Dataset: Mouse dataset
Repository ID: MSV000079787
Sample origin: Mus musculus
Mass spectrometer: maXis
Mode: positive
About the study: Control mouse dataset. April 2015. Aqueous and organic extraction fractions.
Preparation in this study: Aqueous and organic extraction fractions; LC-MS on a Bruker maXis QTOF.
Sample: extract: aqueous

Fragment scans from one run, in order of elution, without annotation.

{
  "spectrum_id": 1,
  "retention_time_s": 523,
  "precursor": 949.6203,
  "mz_array": [496.3392,184.0721,497.3399,104.1065,498.3447,459.2492,478.3288,185.0741,519.3204,479.3289,518.3215,423.6838,496.9178,497.9661],
  "intensity_array": [999,273,235,137,67,50,42,35,29,21,19,17,16,16]
}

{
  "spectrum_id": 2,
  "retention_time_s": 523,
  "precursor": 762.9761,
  "mz_array": [104.1061,184.0730,459.2502,515.3115,518.3200,515.8090,762.9751,496.3346,460.2544,313.2707,478.3332,240.1000,516.3105,485.7744],
  "intensity_array": [999,883,802,594,508,391,271,187,180,166,163,143,139,112]
}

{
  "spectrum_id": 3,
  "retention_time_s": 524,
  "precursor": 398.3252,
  "mz_array": [398.3234,339.2501,184.0736,144.1018,163.1469,112.9901,277.1461,104.1028,271.0156,249.1657,278.9991,289.0645,284.9847,117.9599],
  "intensity_array": [999,350,241,225,163,149,137,126,119,117,111,109,107,106]
}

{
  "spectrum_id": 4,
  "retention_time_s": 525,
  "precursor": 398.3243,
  "mz_array": [398.3255,184.0746,115.9638,337.1978,295.1976,142.9986,341.0702,156.9323,282.0024,294.0874,155.0269,391.9704,121.0463,85.0298],
  "intensity_array": [999,271,160,153,144,138,122,121,121,119,115,115,114,112]
}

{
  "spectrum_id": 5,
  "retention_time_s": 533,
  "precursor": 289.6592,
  "mz_array": [184.0748,162.9465,112.9901,136.9293,192.9542,269.2936,213.9499,269.0109,167.0440,210.9626,271.0029,237.9901,240.0372,125.0046],
  "intensity_array": [999,523,362,322,283,266,251,251,245,237,224,207,207,201]
}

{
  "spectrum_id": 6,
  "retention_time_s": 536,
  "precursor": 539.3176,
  "mz_array": [539.3179,104.1065,504.3453,483.2628,522.3469,184.0698,484.2740,339.2862,358.1155,163.0147,240.0974,146.9886,264.0566,162.9505],
  "intensity_array": [999,131,85,79,73,70,66,61,60,58,56,55,54,54]
}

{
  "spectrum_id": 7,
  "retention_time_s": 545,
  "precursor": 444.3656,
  "mz_array": [444.3656,145.0540,265.2466,353.4344,135.1177,144.1017,323.2173,357.1220,256.1378,361.1387,247.2436,217.1509,359.9521,408.1591],
  "intensity_array": [999,200,175,143,139,139,135,135,132,128,123,121,119,119]
}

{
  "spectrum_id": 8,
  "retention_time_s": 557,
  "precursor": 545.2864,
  "mz_array": [341.3034,477.2286,184.0720,342.3047,146.9807,461.2616,487.2759,495.2385,459.2129,478.2274,136.9311,534.2498,192.9562,443.2525],
  "intensity_array": [999,508,359,301,293,289,226,172,169,147,135,132,124,117]
}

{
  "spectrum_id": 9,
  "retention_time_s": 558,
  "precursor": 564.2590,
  "mz_array": [477.2276,459.2144,478.2277,495.2461,459.7133,534.2534,535.2467,468.2271,460.2198,136.9306,184.0724,192.9551,468.7226,507.2347],
  "intensity_array": [999,795,498,494,485,403,329,325,286,238,202,202,191,189]
}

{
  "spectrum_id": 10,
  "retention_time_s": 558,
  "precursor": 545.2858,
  "mz_array": [341.3034,461.2611,184.0728,146.9814,477.2273,487.2779,459.2162,495.2364,342.3098,478.2321,207.9963,485.2680,155.0097,308.9445],
  "intensity_array": [999,488,422,403,350,347,305,284,197,169,156,154,148,147]
}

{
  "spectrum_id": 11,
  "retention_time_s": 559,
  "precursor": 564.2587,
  "mz_array": [477.2295,459.2172,478.2275,534.2484,184.0718,495.2346,468.7302,459.7181,210.9688,468.2172,460.2137,136.9321,192.9554,520.2779],
  "intensity_array": [999,471,331,309,292,290,267,225,221,218,208,200,180,179]
}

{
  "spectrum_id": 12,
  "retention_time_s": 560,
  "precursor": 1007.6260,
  "mz_array": [482.3228,341.3037,464.3125,483.3255,342.3061,524.3662,184.0730,421.2707,465.3147,526.3092,525.3752,343.3106,216.0611,310.3093],
  "intensity_array": [999,899,286,282,189,152,106,104,99,69,64,56,53,48]
}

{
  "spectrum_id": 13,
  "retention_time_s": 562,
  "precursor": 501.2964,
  "mz_array": [461.2614,341.3027,477.2262,192.9566,308.9460,478.2314,195.0026,136.9294,364.9691,346.9586,443.2496,459.2153,290.9336,462.2614],
  "intensity_array": [999,462,188,163,129,117,117,110,104,103,103,95,83,76]
}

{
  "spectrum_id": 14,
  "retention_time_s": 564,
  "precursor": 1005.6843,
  "mz_array": [524.3698,525.3731,184.0725,341.3030,104.1068,482.3221,526.3752,506.3611,483.3268,342.3075,464.3115,507.3615,421.2692,258.1104],
  "intensity_array": [999,317,198,80,80,79,45,45,17,16,15,11,11,11]
}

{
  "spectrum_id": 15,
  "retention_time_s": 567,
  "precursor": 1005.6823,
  "mz_array": [524.3690,525.3719,184.0727,482.3201,341.3024,104.1073,526.3775,464.3111,506.3589,342.3066,483.3237,507.3678,526.2937,421.2686],
  "intensity_array": [999,349,221,152,144,91,60,46,42,38,28,20,19,16]
}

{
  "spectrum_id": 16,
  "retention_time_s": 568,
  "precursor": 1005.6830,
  "mz_array": [524.3685,525.3706,184.0731,482.3247,341.3055,526.3787,104.1062,506.3555,546.3560,464.3090,507.3637,483.3273,342.3082,185.0709],
  "intensity_array": [999,305,196,194,161,123,116,83,36,32,31,29,23,21]
}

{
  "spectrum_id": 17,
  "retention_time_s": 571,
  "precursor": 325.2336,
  "mz_array": [136.9315,184.0736,210.9678,192.9557,104.1083,154.9413,112.9904,228.9774,198.9629,296.0565,158.0357,196.9505,172.9507,118.9171],
  "intensity_array": [999,463,419,372,282,279,244,241,219,155,145,141,137,130]
}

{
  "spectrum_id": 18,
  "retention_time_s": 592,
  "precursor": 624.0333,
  "mz_array": [622.0282,540.0055,477.9903,558.0160,393.9677,455.9845,413.9763,475.9901,624.0326,415.9730,541.0052,351.9580,331.9543,411.9818],
  "intensity_array": [999,106,63,40,37,33,29,27,23,22,21,18,18,13]
}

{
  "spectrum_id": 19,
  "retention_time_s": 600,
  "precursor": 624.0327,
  "mz_array": [622.0286,540.0046,558.0128,477.9895,475.9908,624.0350,393.9698,455.9856,415.9709,331.9497,413.9754,457.9858,269.9320,351.9604],
  "intensity_array": [999,101,49,39,28,26,25,24,18,16,12,11,11,11]
}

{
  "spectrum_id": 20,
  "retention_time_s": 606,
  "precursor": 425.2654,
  "mz_array": [425.2629,369.2972,161.0254,126.0276,144.1034,321.2234,162.0277,137.0604,367.1933,114.0005,114.0664,285.2771,263.1221,202.9642],
  "intensity_array": [999,143,140,124,103,97,90,85,74,67,67,64,62,61]
}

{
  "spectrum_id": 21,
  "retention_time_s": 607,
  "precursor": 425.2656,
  "mz_array": [425.2650,221.1165,137.0596,369.2987,337.1952,226.9521,142.1074,148.0644,203.1770,197.1151,203.8044,363.2299,131.0022,313.2114],
  "intensity_array": [999,78,60,60,57,52,43,43,40,39,39,38,36,36]
}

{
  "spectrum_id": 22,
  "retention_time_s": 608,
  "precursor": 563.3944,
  "mz_array": [209.1171,343.1924,386.2580,131.0004,319.1949,243.1410,386.7608,374.2578,197.1169,263.2369,337.2708,337.2061,149.0101,271.0432],
  "intensity_array": [999,647,617,578,506,436,413,402,393,339,330,298,255,211]
}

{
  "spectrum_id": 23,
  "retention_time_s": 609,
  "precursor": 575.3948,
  "mz_array": [221.1183,398.2581,131.0010,398.7528,263.2388,515.3013,367.1934,206.1261,184.1044,209.1199,149.0120,319.1908,184.0721,374.7707],
  "intensity_array": [999,483,330,262,259,219,199,171,166,161,154,135,133,125]
}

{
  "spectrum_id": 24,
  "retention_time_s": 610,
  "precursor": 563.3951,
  "mz_array": [386.2558,209.1176,386.7561,131.0013,337.2024,263.2336,197.1158,343.1915,319.1915,149.0113,387.2650,374.7536,337.2700,320.1891],
  "intensity_array": [999,947,719,572,565,422,387,375,369,312,311,253,251,220]
}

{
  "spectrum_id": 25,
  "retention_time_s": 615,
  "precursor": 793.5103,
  "mz_array": [393.2301,337.2046,319.1910,184.0726,439.2345,338.2045,320.1973,185.0759,394.2326,506.3535,367.1977,606.5455,355.2224,186.0734],
  "intensity_array": [999,797,755,609,479,247,201,192,161,128,116,114,110,109]
}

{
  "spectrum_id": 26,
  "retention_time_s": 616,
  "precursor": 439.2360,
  "mz_array": [319.1933,337.2027,338.2066,320.1941,131.0059,313.2699,184.0741,112.9926,155.0155,375.2283,399.2830,356.2129,210.9636,340.2585],
  "intensity_array": [999,872,214,164,89,87,83,77,75,73,63,62,61,60]
}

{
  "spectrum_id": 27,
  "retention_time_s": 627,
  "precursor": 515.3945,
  "mz_array": [350.2566,231.1409,295.1928,350.7564,387.2402,112.0277,313.2036,223.0480,331.2143,131.0027,149.0101,240.1474,375.2627,314.2161],
  "intensity_array": [999,854,593,492,462,416,368,361,349,346,290,210,188,178]
}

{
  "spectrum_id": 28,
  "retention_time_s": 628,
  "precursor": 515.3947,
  "mz_array": [350.2559,231.1427,112.0269,295.1969,313.2040,223.0482,387.2397,351.2580,131.0019,331.2127,350.7600,149.0104,313.2722,240.1465],
  "intensity_array": [999,755,490,440,419,390,369,339,317,310,295,203,159,151]
}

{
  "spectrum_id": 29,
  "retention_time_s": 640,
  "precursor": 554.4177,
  "mz_array": [244.1501,376.2721,112.0278,376.7745,223.0473,321.2104,339.2206,377.2735,121.0311,207.1334,197.1167,131.0006,337.1987,357.2293],
  "intensity_array": [999,593,537,441,368,297,283,191,146,143,134,129,119,118]
}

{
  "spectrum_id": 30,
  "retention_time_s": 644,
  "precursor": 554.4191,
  "mz_array": [376.2721,376.7736,244.1499,339.2185,321.2091,112.0271,131.0012,207.1288,223.0487,357.2284,377.2755,375.2606,395.2487,413.2599],
  "intensity_array": [999,655,489,467,426,327,279,222,219,165,163,155,130,121]
}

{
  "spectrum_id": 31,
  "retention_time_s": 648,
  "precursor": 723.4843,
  "mz_array": [367.1934,184.0732,368.1945,379.2812,185.0785,367.2749,380.2801,369.1899,702.4596,364.2495,701.4451,373.2090,392.7852,385.2066],
  "intensity_array": [999,298,289,280,83,69,65,57,43,43,42,41,37,36]
}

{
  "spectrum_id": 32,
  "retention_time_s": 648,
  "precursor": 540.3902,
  "mz_array": [376.2694,376.7768,244.1499,339.2190,112.0271,397.3687,321.2059,398.3683,375.2619,131.0013,207.1288,340.2271,368.3760,357.2282],
  "intensity_array": [999,801,788,755,549,455,417,402,374,331,220,196,190,185]
}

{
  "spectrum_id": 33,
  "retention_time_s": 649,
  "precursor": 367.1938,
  "mz_array": [367.1927,192.0452,104.9992,191.0361,117.0696,145.0309,105.0676,135.1179,97.9669,159.1162,133.0987,91.0513,229.0575,179.0351],
  "intensity_array": [999,100,78,73,71,67,61,54,53,53,51,50,50,49]
}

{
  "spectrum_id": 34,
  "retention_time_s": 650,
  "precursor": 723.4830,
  "mz_array": [367.1927,184.0743,368.1971,373.2109,367.2837,379.2788,329.2479,578.5408,395.2414,185.0799,369.2021,337.2061,506.3607,720.5804],
  "intensity_array": [999,361,227,117,102,99,69,57,50,49,47,47,44,44]
}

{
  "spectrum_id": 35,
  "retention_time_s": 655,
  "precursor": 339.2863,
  "mz_array": [337.2033,319.1911,170.9938,339.2884,189.0053,184.9854,174.9909,140.9834,320.1987,185.0100,155.0031,130.9996,151.0034,201.0180],
  "intensity_array": [999,935,249,224,203,190,169,167,166,136,133,131,127,125]
}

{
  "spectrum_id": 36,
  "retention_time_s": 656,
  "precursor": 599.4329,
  "mz_array": [337.2043,319.1938,543.3384,338.2073,320.1944,104.1067,355.2114,146.9823,397.3687,544.3420,321.2237,321.1990,341.3017,339.2068],
  "intensity_array": [999,765,276,205,130,77,74,71,46,36,32,28,25,24]
}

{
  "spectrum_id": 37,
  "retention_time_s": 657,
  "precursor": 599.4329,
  "mz_array": [337.2039,319.1929,543.3393,338.2074,320.1970,355.2172,146.9810,397.3655,104.1060,356.2223,544.3432,339.2114,341.3036,317.1718],
  "intensity_array": [999,716,208,186,109,101,63,60,45,40,28,24,23,22]
}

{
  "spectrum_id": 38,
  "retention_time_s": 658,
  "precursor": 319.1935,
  "mz_array": [319.1936,135.1139,145.1006,110.9763,147.1177,175.1500,111.1173,241.1078,245.2257,206.0607,189.0513,223.0904,171.0337,271.7696],
  "intensity_array": [999,138,126,125,120,117,111,106,98,89,88,86,85,82]
}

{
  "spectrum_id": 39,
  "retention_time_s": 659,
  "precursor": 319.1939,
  "mz_array": [319.1931,105.0034,97.9659,161.1348,133.0971,128.9850,241.1100,281.1370,147.1154,110.9716,95.0879,151.1559,95.0132,303.2172],
  "intensity_array": [999,172,148,144,142,131,131,125,119,117,103,102,100,99]
}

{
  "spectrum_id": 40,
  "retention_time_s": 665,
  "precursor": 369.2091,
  "mz_array": [369.2103,184.0725,251.0876,327.2174,311.2910,127.9879,98.9703,245.1030,209.1233,234.0875,171.0036,95.0831,147.1190,161.9872],
  "intensity_array": [999,199,194,190,171,149,131,125,123,122,120,118,118,118]
}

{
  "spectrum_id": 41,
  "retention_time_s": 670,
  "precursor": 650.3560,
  "mz_array": [650.3605,467.7916,369.2059,468.2932,488.3036,370.2151,570.3617,204.0829,261.0268,126.0544,554.5115,279.0370,558.2940,319.1875],
  "intensity_array": [999,676,493,452,364,343,333,327,273,271,267,265,265,251]
}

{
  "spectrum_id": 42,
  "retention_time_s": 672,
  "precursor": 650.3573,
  "mz_array": [650.3564,467.7869,569.3334,345.2107,186.0757,138.0536,367.1923,404.0822,468.2875,261.0247,363.0596,369.2076,396.2656,310.1573],
  "intensity_array": [999,634,418,382,365,340,308,284,282,246,235,235,232,229]
}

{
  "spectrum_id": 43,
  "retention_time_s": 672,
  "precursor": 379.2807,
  "mz_array": [313.2035,295.1918,331.2141,296.1994,264.2707,379.2800,314.2039,319.1849,184.0669,333.2480,322.1361,332.2165,156.9808,113.0125],
  "intensity_array": [999,832,785,188,179,170,160,157,150,146,134,129,121,112]
}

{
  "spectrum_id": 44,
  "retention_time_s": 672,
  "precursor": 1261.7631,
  "mz_array": [366.1388,204.0864,186.0750,367.1421,144.0648,138.0557,572.5207,205.0875,368.1444,187.0795,168.0643,573.5223,554.5113,126.0555],
  "intensity_array": [999,512,224,197,82,66,63,58,51,42,35,24,22,20]
}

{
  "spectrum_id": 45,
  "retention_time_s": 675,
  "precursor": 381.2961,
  "mz_array": [313.2039,295.1912,331.2132,314.2094,332.2185,379.2761,296.2032,342.2481,349.2177,360.2470,175.1466,161.1310,138.1029,204.0233],
  "intensity_array": [999,964,631,329,218,172,155,149,134,130,127,125,105,102]
}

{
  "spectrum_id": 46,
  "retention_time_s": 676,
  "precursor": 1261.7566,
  "mz_array": [366.1392,204.0863,186.0754,367.1426,572.5192,205.0881,138.0552,187.0795,168.0656,144.0650,573.5274,368.1434,554.5209,126.0566],
  "intensity_array": [999,473,289,182,84,72,47,46,40,36,34,33,32,23]
}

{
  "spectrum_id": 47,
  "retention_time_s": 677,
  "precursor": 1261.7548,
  "mz_array": [366.1386,204.0857,186.0758,367.1402,572.5220,205.0894,138.0566,187.0759,168.0672,126.0543,573.5278,554.5108,368.1420,144.0661],
  "intensity_array": [999,410,303,165,63,62,47,42,40,38,35,33,31,28]
}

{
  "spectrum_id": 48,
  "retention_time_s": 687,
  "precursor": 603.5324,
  "mz_array": [339.2201,321.2095,319.1951,340.2235,337.2041,357.2321,322.2110,323.2138,341.2224,320.1997,358.2361,341.3049,172.9413,505.2617],
  "intensity_array": [999,826,329,303,181,176,113,89,70,65,63,60,58,54]
}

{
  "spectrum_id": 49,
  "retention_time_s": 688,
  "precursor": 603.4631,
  "mz_array": [339.2194,321.2081,340.2258,357.2294,322.2114,337.2039,319.1942,358.2295,341.3029,338.2080,600.4205,147.1190,524.2896,341.2198],
  "intensity_array": [999,822,235,185,144,93,69,66,52,51,50,44,42,42]
}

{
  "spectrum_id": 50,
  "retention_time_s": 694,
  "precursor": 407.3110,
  "mz_array": [339.2155,321.2068,340.2242,357.2282,125.0004,264.2730,341.2344,337.2004,166.0681,322.2131,355.2068,215.0943,184.0739,232.0685],
  "intensity_array": [999,672,459,334,204,182,163,159,153,140,140,122,117,115]
}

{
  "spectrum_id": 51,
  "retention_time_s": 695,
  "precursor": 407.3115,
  "mz_array": [339.2205,321.2110,184.0705,340.2231,357.2341,322.2115,341.2410,201.0821,205.0823,376.3026,190.0270,305.2255,371.2276,385.2034],
  "intensity_array": [999,679,272,200,179,150,143,117,99,98,96,96,96,96]
}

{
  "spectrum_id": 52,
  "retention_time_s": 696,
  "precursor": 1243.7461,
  "mz_array": [366.1382,204.0857,186.0743,367.1429,138.0542,536.5015,144.0655,168.0626,222.0915,205.0905,187.0795,698.5639,520.5020,184.0694],
  "intensity_array": [999,467,283,236,93,91,88,70,53,49,44,37,31,29]
}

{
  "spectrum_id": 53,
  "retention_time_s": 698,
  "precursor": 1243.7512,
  "mz_array": [366.1391,204.0862,186.0765,367.1431,536.5011,168.0660,144.0652,368.1492,138.0539,126.0554,187.0783,205.0888,264.2717,537.5046],
  "intensity_array": [999,387,323,189,67,59,50,44,42,33,32,32,31,31]
}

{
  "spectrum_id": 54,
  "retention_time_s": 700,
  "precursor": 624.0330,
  "mz_array": [622.0292,540.0050,477.9881,558.0151,413.9772,455.9858,393.9720,475.9911,624.0334,331.9531,289.9416,415.9684,291.9387,478.9929],
  "intensity_array": [999,115,65,42,36,30,29,28,28,19,18,15,13,13]
}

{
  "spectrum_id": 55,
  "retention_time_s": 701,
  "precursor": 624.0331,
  "mz_array": [622.0284,540.0055,477.9893,558.0195,393.9673,475.9952,455.9839,624.0323,413.9749,415.9715,289.9433,541.0129,291.9382,478.9816],
  "intensity_array": [999,143,55,54,39,37,36,35,23,19,16,14,13,12]
}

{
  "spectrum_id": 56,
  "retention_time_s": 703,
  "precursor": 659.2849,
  "mz_array": [659.2859,321.2010,474.8107,657.3884,233.0582,513.2533,138.0515,315.2578,121.0289,194.9946,202.1260,495.7442,125.0043,441.7794],
  "intensity_array": [999,78,66,59,51,49,47,46,45,45,45,45,44,44]
}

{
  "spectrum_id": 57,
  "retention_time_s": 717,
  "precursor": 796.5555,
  "mz_array": [184.0729,735.5236,146.9813,613.4804,737.4775,185.0769,794.5929,653.5518,738.4768,591.5400,655.5687,196.0075,163.8520,656.5729],
  "intensity_array": [999,124,119,89,78,72,65,64,62,61,55,40,37,35]
}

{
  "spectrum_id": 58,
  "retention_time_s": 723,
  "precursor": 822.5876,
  "mz_array": [184.0731,822.5973,146.9810,639.5302,763.5071,185.0763,683.5945,640.5255,638.4784,765.5095,761.4637,506.3526,637.4725,819.6086],
  "intensity_array": [999,253,122,114,103,81,71,64,59,54,51,46,44,43]
}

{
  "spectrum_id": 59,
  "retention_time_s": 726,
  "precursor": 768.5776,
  "mz_array": [184.0724,709.5169,146.9808,627.5319,768.5790,629.5428,563.5326,628.5348,710.5042,185.0757,564.5343,164.0061,585.5173,120.9654],
  "intensity_array": [999,372,362,351,289,217,214,173,151,146,142,141,125,119]
}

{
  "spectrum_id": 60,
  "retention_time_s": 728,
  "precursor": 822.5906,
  "mz_array": [184.0731,146.9810,822.5903,639.5331,763.5193,185.0751,637.4777,761.4639,638.4852,617.5447,820.5425,639.4988,810.5776,762.5394],
  "intensity_array": [999,295,218,156,138,125,125,119,83,80,73,69,59,57]
}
